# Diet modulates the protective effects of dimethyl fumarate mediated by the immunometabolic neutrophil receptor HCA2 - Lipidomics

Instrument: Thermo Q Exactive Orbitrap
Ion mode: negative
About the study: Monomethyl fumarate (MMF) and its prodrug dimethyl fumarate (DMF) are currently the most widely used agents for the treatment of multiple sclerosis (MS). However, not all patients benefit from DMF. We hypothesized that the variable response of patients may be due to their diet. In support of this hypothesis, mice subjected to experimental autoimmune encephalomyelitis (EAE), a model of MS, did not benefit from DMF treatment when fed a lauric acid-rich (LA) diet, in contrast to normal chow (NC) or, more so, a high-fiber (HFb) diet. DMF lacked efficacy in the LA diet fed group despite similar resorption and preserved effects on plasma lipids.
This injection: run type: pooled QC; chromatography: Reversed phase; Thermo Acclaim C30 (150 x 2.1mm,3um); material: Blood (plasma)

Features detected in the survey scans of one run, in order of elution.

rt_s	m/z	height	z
473	1799.057	3.1e5	1
473	957.443	3.0e5	-
473	915.479	2.6e5	-
473	1681.048	2.5e5	-
473	1750.039	2.3e5	-
473	1867.043	2.2e5	1
473	1025.432	2.2e5	-
473	939.521	1.9e5	-
473	1935.028	1.8e5	1
473	942.498	1.8e5	-
473	983.462	1.7e5	1
473	1817.024	1.5e5	1
473	769.546	1.3e5	-
473	969.532	1.1e5	-
473	1007.512	1.0e5	-
473	1010.481	8.8e4	-
473	2622.564	8.5e4	-
476	1740.027	3.4e5	1
476	1874.994	3.0e5	-
476	1911.024	2.3e5	-
476	1051.451	1.7e5	-
476	1773.038	1.4e5	-
476	2656.537	1.4e5	-
476	378.153	1.0e5	-
476	2684.567	6.1e4	-
478	1775.050	5.1e5	1
478	1843.037	3.5e5	-
478	602.483	3.2e5	1
478	1632.118	3.0e5	1
478	771.519	1.9e5	1
478	1063.689	1.6e5	-
478	1833.020	1.5e5	-
478	1979.016	1.2e5	-
478	2750.538	1.1e5	-
478	2631.555	9.3e4	-
478	2717.554	9.1e4	1
478	2420.619	9.0e4	-
478	1913.024	8.6e4	-
478	2499.604	8.2e4	-
478	1968.986	8.2e4	-
478	1904.054	7.3e4	-
481	840.577	5.4e5	1
481	1733.080	4.6e5	1
481	1812.084	4.4e5	1
481	1801.063	3.4e5	1
481	816.531	3.1e5	1
481	1582.104	3.0e5	1
481	870.586	2.9e5	1
481	1869.054	2.6e5	1
481	1650.090	2.0e5	1
481	1700.110	1.9e5	1
481	1768.093	1.9e5	1
481	1109.693	1.7e5	-
481	712.493	1.7e5	-
481	1040.480	1.5e5	-
481	1766.031	1.5e5	-
481	976.551	1.1e5	1
481	2624.584	1.1e5	1
481	2614.562	9.8e4	-
481	1125.556	9.7e4	-
481	1758.088	9.4e4	-
481	767.486	8.7e4	-
481	2723.552	8.3e4	-
481	2616.587	8.2e4	-
481	979.523	8.0e4	-
481	2016.033	8.0e4	-
483	1098.510	6.0e5	1
483	1087.497	3.9e5	1
483	1880.071	2.3e5	1
483	717.520	2.0e5	-
483	1718.071	2.0e5	1
483	1155.485	1.9e5	1
483	752.522	1.8e5	-
483	908.564	1.5e5	1
483	1937.037	1.4e5	1
483	1948.052	1.4e5	1
483	1786.071	1.2e5	1
483	405.189	1.2e5	-
483	1887.020	1.1e5	1
483	1689.094	1.0e5	-
483	941.492	1.0e5	-
483	2006.023	1.0e5	-
483	954.507	7.3e4	-
483	1115.499	6.1e4	-
487	969.494	6.0e5	1
487	1037.481	5.1e5	1
487	1615.073	3.5e5	1
487	1166.498	3.5e5	1
487	1105.469	3.0e5	-
487	684.542	3.0e5	1
487	730.548	2.8e5	-
487	1683.057	2.5e5	1
487	782.499	2.3e5	1
487	1234.484	2.0e5	1
487	1751.047	2.0e5	1
487	968.564	1.7e5	1
487	1819.027	1.7e5	1
487	880.534	1.2e5	-
487	1261.533	9.8e4	-
487	1036.551	9.4e4	-
487	1224.469	9.0e4	-
487	1068.669	7.9e4	-
487	1291.460	6.7e4	-
490	1302.473	1.4e5	-
490	719.488	7.9e4	-
493	1542.831	2.8e5	1
493	1610.816	1.5e5	1
494	927.524	6.2e5	1
494	956.489	3.9e5	1
494	995.512	3.6e5	1
494	1063.499	2.2e5	1
494	1024.475	2.2e5	1
494	804.520	2.1e5	-
494	808.515	1.8e5	1
494	1131.486	1.4e5	-
494	1199.473	9.4e4	-
494	906.549	9.3e4	1
494	926.592	8.7e4	-
494	1602.075	7.3e4	1
494	1027.450	5.6e4	-
497	784.551	3.1e5	1
497	1013.555	8.8e4	-
497	560.477	5.1e4	-
500	728.525	5.8e5	1
500	1004.508	5.3e5	1
500	1072.496	4.3e5	1
500	856.533	3.3e5	-
500	1140.483	2.6e5	-
500	924.520	2.5e5	-
500	992.509	1.6e5	-
500	1208.471	1.5e5	-
500	860.580	1.5e5	-
500	1276.458	1.1e5	-
503	1122.510	5.6e5	1
503	1742.084	2.4e5	-
503	1768.097	1.8e5	-
503	789.584	1.1e5	-
503	950.536	8.5e4	-
506	1606.103	5.3e5	1
506	1860.083	5.2e5	1
506	1674.096	2.9e5	1
506	1700.103	2.5e5	1
506	855.583	2.0e5	-
506	810.567	1.8e5	-
506	1928.069	1.7e5	-
506	1000.550	1.5e5	-
506	1796.107	1.4e5	-
506	1770.100	1.2e5	-
506	766.506	7.3e4	-
509	2598.641	4.9e5	-
509	932.565	4.0e5	1
509	602.483	3.6e5	-
509	2497.653	3.4e5	-
509	867.549	3.3e5	-
509	2600.646	2.9e5	-
509	688.493	2.9e5	1
509	2563.631	2.9e5	-
509	1064.480	2.7e5	-
509	1531.125	2.7e5	-
509	737.537	2.6e5	-
509	780.519	2.4e5	-
509	1544.098	1.5e5	1
509	1570.111	1.3e5	-
509	2591.639	8.7e4	-
512	820.572	4.4e5	1
512	1587.109	3.9e5	-
512	557.457	3.1e5	-
512	1665.094	2.9e5	1
512	2452.675	2.3e5	-
512	791.484	2.3e5	-
512	1826.081	2.3e5	-
512	764.556	1.9e5	-
512	2631.618	1.5e5	-
512	935.539	1.2e5	-
515	1757.085	5.5e5	1
515	1557.089	4.8e5	-
515	1647.126	4.1e5	-
515	745.503	4.0e5	1
515	890.592	3.1e5	1
515	1818.112	3.1e5	1
515	1715.107	1.8e5	-
515	1649.141	1.8e5	-
515	1929.073	1.8e5	-
515	806.534	1.7e5	-
515	1783.092	1.4e5	-
515	383.353	1.1e5	-
519	1486.209	5.6e5	-
519	864.502	5.3e5	-
519	1025.254	3.1e5	1
519	771.519	1.4e5	-
522	1614.213	6.1e5	-
522	775.524	3.7e5	-
522	1582.097	2.8e5	1
522	818.516	2.5e5	-
525	980.508	3.8e5	-
525	1424.825	3.1e5	1
525	1651.095	1.9e5	-
528	830.496	3.8e5	-
528	673.506	3.1e5	-
528	1812.081	2.3e5	-
532	713.560	6.3e5	1
532	1632.115	5.7e5	1
532	1546.074	4.5e5	1
532	2408.648	3.8e5	1
532	1529.127	3.3e5	-
532	1604.089	2.0e5	-
535	2527.647	4.6e5	-
535	843.548	4.5e5	-
535	2306.670	4.3e5	-
535	908.563	3.8e5	-
535	746.513	3.1e5	1
535	1624.141	2.9e5	-
535	973.494	2.3e5	-
535	1554.074	2.2e5	-
535	1754.051	2.0e5	-
538	675.519	3.2e5	-
542	1498.104	6.1e5	-
542	2410.657	5.8e5	-
542	2435.670	5.4e5	1
546	948.492	4.0e5	-
546	1534.102	3.6e5	1
546	1500.111	2.3e5	-
549	279.232	4.2e5	-
549	1577.115	3.4e5	-
549	1617.097	3.4e5	1
549	884.565	3.2e5	-
549	2453.647	2.8e5	-
549	2332.680	2.7e5	1
549	1642.124	2.1e5	-
553	819.550	4.6e5	1
553	438.098	3.0e5	-
553	559.473	2.5e5	-
553	1101.560	1.6e5	-
553	260.415	1.4e5	-
556	293.176	6.2e5	-
556	834.565	6.0e5	1
556	1600.150	2.2e5	-
556	1526.117	2.1e5	-
556	825.544	1.4e5	-
559	361.163	6.2e5	1
559	843.596	6.0e5	1
559	2395.709	5.7e5	1
559	872.602	5.1e5	1
559	2480.662	4.8e5	1
559	818.545	3.9e5	-
559	1603.126	2.4e5	1
559	845.566	2.1e5	-
559	1645.101	1.9e5	-
563	876.577	5.9e5	-
563	1748.126	5.7e5	1
563	814.561	4.2e5	1
563	974.507	4.1e5	-
563	2505.673	2.9e5	1
563	2465.713	2.6e5	-
563	2463.702	2.3e5	-
563	2532.687	1.8e5	-
566	761.583	6.2e5	-
566	1006.524	5.5e5	-
566	1790.098	5.4e5	1
566	848.545	4.9e5	1
566	903.523	4.4e5	-
566	1619.106	3.6e5	-
566	1594.101	2.8e5	-
566	1816.110	2.6e5	-
566	2574.663	2.4e5	-
566	1764.082	2.1e5	1
566	2549.652	1.9e5	-
566	1747.115	1.6e5	-
566	405.189	1.1e5	-
570	1476.858	5.3e5	-
570	834.527	3.7e5	-
570	1478.864	2.4e5	-
570	748.570	1.1e5	-
573	1741.153	4.6e5	-
573	988.552	4.6e5	1
573	863.557	3.6e5	-
573	1717.155	3.4e5	-
573	1580.170	3.4e5	-
577	787.576	4.3e5	-
577	841.630	4.2e5	-
577	2451.686	3.0e5	1
577	2456.720	2.4e5	1
577	2365.749	2.4e5	1
577	798.671	2.4e5	-
577	2523.687	2.3e5	-
577	2444.729	2.2e5	-
577	2544.678	1.6e5	1
577	2419.713	9.7e4	-
580	2555.675	5.6e5	1
580	730.541	4.7e5	1
580	2424.734	3.9e5	-
580	2476.695	3.8e5	1
580	2601.650	3.4e5	1
580	2500.697	2.8e5	1
580	2420.714	2.7e5	-
580	1829.107	2.3e5	1
580	2521.679	2.2e5	-
580	2512.695	2.1e5	1
580	2530.672	1.8e5	1
580	2570.680	1.7e5	1
580	2488.700	1.6e5	1
580	2533.688	1.4e5	1
580	2586.652	9.8e4	-
584	1862.072	4.8e5	1
584	1704.140	4.1e5	1
584	2577.651	3.8e5	1
584	1631.202	2.8e5	1
584	967.553	2.6e5	-
584	2553.670	2.4e5	-
584	2617.660	2.4e5	-
584	2645.633	2.4e5	-
584	2647.636	2.2e5	-
584	2613.656	1.7e5	1
584	2472.733	1.3e5	-
584	2589.656	1.3e5	-
584	2650.671	1.3e5	-
587	1662.167	6.1e5	1
587	1089.514	5.0e5	1
587	819.577	4.4e5	-
587	1805.100	3.5e5	1
587	751.549	2.8e5	-
587	1787.136	2.3e5	-
587	1730.152	2.1e5	1
587	1843.123	1.5e5	-
587	1799.143	1.5e5	-
587	1711.104	1.3e5	1
587	1874.090	1.3e5	-
590	782.534	5.2e5	1
590	736.551	3.4e5	-
590	1014.571	2.8e5	-
590	899.568	2.4e5	-
590	1001.569	1.9e5	1
590	1157.501	1.8e5	-
590	1601.157	1.6e5	-
593	361.163	5.2e5	-
593	1645.122	4.5e5	1
593	1749.124	3.3e5	1
593	1713.108	2.5e5	-
593	1658.133	2.0e5	-
593	1683.145	1.6e5	-
593	1819.121	1.2e5	-
597	791.608	5.1e5	1
597	1065.514	4.9e5	-
597	919.618	4.6e5	1
597	976.553	3.1e5	1
597	1133.500	2.7e5	-
597	1725.113	2.3e5	1
597	987.605	2.2e5	-
597	1781.101	1.7e5	-
597	1044.542	1.7e5	-
597	315.042	7.0e4	-
601	708.548	4.0e5	-
601	1126.544	1.3e5	-
601	1194.532	7.6e4	-
601	702.546	6.7e4	-
601	1070.562	6.1e4	-
604	832.513	4.5e5	1
604	762.567	3.6e5	-
604	845.529	2.8e5	-
604	938.536	2.3e5	-
604	900.501	2.0e5	-
604	913.516	2.0e5	-
604	916.534	1.8e5	-
607	873.552	5.8e5	1
607	816.518	2.1e5	-
607	1006.523	1.4e5	-
607	1074.510	9.9e4	-
610	948.557	6.2e5	1
610	1020.540	4.9e5	-
610	1016.544	4.0e5	1
610	1088.528	2.8e5	-
610	726.546	2.6e5	-
610	1152.519	1.7e5	-
610	1156.516	1.6e5	-
610	1788.140	1.0e5	-
612	974.573	5.4e5	1
612	1042.560	2.4e5	1
612	1736.133	2.3e5	1
612	786.531	2.1e5	-
612	1610.175	1.7e5	-
612	767.542	1.7e5	-
612	763.570	1.7e5	-
612	1679.175	1.6e5	-
612	1607.185	1.4e5	-
612	1762.149	1.4e5	1
612	826.599	1.2e5	-
612	1046.556	1.1e5	-
612	1895.128	8.7e4	-
612	1872.105	8.7e4	1
616	990.568	6.2e5	1
616	1600.159	5.3e5	1
616	866.501	5.2e5	1
616	293.176	4.8e5	-
616	1622.174	4.6e5	1
616	1100.527	4.5e5	1
616	910.580	3.5e5	-
616	1691.173	3.3e5	1
616	1668.148	3.2e5	1
616	1816.117	3.0e5	1
616	1596.159	3.0e5	1
